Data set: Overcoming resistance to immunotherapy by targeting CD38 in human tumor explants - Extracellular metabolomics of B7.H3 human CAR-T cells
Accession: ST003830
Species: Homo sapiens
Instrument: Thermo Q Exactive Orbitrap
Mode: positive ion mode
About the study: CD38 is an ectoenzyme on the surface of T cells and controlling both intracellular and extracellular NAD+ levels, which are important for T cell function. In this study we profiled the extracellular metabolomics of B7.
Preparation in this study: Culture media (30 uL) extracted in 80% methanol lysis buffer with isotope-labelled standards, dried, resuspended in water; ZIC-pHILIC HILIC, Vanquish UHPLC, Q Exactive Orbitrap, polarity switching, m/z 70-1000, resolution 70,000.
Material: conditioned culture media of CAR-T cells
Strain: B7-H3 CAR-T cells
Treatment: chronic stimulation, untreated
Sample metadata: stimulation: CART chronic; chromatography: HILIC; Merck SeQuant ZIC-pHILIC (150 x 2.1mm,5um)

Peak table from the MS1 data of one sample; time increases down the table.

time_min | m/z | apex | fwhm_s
7.48 | 116.094 | 5.7e5 | 15
7.48 | 310.176 | 5.1e5 | 14
7.48 | 354.202 | 4.2e5 | 20
7.50 | 170.129 | 1.5e6 | 24
7.50 | 187.225 | 6.2e5 | 8
7.50 | 116.049 | 4.9e5 | 20
7.51 | 378.139 | 1.6e6 | 10
7.51 | 327.158 | 7.8e5 | 23
7.51 | 257.077 | 5.6e5 | 10
7.51 | 175.072 | 4.5e5 | 23
7.55 | 116.105 | 1.4e6 | 7
7.55 | 598.115 | 6.2e5 | 20
7.55 | 211.105 | 6.1e5 | 9
7.55 | 97.076 | 3.6e5 | 8
7.57 | 182.089 | 1.8e6 | 15
7.57 | 127.087 | 1.6e6 | 7
7.57 | 257.125 | 1.1e6 | 16
7.57 | 203.103 | 1.1e6 | 8
7.57 | 228.098 | 8.5e5 | 32
7.57 | 269.074 | 5.3e5 | 10
7.57 | 160.043 | 4.6e5 | 21
7.57 | 613.085 | 4.0e5 | 21
7.57 | 125.090 | 3.4e5 | 45
7.59 | 184.088 | 1.3e6 | 12
7.59 | 136.070 | 9.7e5 | 9
7.59 | 182.146 | 9.5e5 | 15
7.59 | 184.072 | 7.0e5 | 24
7.59 | 275.087 | 7.0e5 | 37
7.59 | 188.071 | 6.1e5 | 17
7.59 | 416.095 | 3.8e5 | 15
7.61 | 182.073 | 3.5e6 | 13
7.61 | 182.092 | 1.9e6 | 10
7.61 | 366.116 | 1.4e6 | 16
7.61 | 226.045 | 1.3e6 | 13
7.61 | 285.058 | 1.2e6 | 28
7.61 | 212.103 | 7.8e5 | 16
7.61 | 309.127 | 7.2e5 | 7
7.61 | 257.096 | 6.9e5 | 18
7.61 | 277.089 | 4.3e5 | 8
7.61 | 265.081 | 3.8e5 | 12
7.61 | 242.150 | 3.8e5 | 13
7.61 | 169.134 | 3.6e5 | 68
7.61 | 191.111 | 3.6e5 | 5
7.63 | 156.074 | 1.5e6 | 12
7.63 | 91.054 | 1.4e6 | 14
7.63 | 206.081 | 7.2e5 | 17
7.63 | 109.076 | 7.0e5 | 20
7.63 | 381.137 | 6.5e5 | 13
7.63 | 160.076 | 5.9e5 | 12
7.63 | 335.106 | 4.7e5 | 13
7.63 | 674.306 | 3.9e5 | 15
7.63 | 289.072 | 3.8e5 | 14
7.65 | 191.105 | 2.7e6 | 12
7.65 | 183.078 | 2.0e6 | 13
7.65 | 137.060 | 2.0e6 | 14
7.65 | 126.103 | 1.7e6 | 13
7.65 | 127.076 | 1.6e6 | 13
7.65 | 115.039 | 1.4e6 | 18
7.65 | 171.090 | 1.2e6 | 16
7.65 | 150.076 | 9.4e5 | 17
7.65 | 103.054 | 9.0e5 | 14
7.65 | 107.049 | 8.4e5 | 14
7.65 | 95.049 | 8.3e5 | 15
7.65 | 144.096 | 6.4e5 | 13
7.65 | 173.082 | 6.4e5 | 12
7.65 | 286.103 | 5.5e5 | 13
7.65 | 137.072 | 5.5e5 | 13
7.65 | 160.108 | 4.4e5 | 14
7.65 | 171.149 | 4.4e5 | 78
7.65 | 273.090 | 4.1e5 | 9
7.65 | 219.134 | 3.8e5 | 13
7.65 | 96.068 | 3.8e5 | 13
7.65 | 77.038 | 3.5e5 | 14
7.65 | 260.059 | 3.4e5 | 18
7.67 | 83.060 | 3.0e6 | 9
7.67 | 597.113 | 2.4e6 | 20
7.67 | 444.150 | 2.4e6 | 16
7.67 | 223.108 | 1.1e6 | 15
7.67 | 153.066 | 7.0e5 | 23
7.67 | 154.050 | 5.8e5 | 16
7.67 | 146.980 | 5.5e5 | 26
7.67 | 230.066 | 4.8e5 | 21
7.67 | 142.123 | 4.4e5 | 26
7.67 | 109.065 | 4.3e5 | 10
7.69 | 100.076 | 1.4e6 | 13
7.69 | 194.085 | 1.1e6 | 70
7.69 | 164.071 | 6.5e5 | 10
7.69 | 113.035 | 4.5e5 | 20
7.71 | 171.077 | 3.0e6 | 14
7.71 | 190.108 | 2.3e6 | 66
7.71 | 114.091 | 2.1e6 | 16
7.71 | 264.079 | 1.8e6 | 21
7.71 | 90.055 | 1.6e6 | 6
7.71 | 125.071 | 1.1e6 | 30
7.71 | 136.081 | 6.1e5 | 13
7.71 | 170.098 | 5.5e5 | 9
7.71 | 420.213 | 5.4e5 | 17
7.71 | 128.107 | 5.3e5 | 83
7.71 | 202.119 | 4.9e5 | 16
7.71 | 599.109 | 3.6e5 | 15
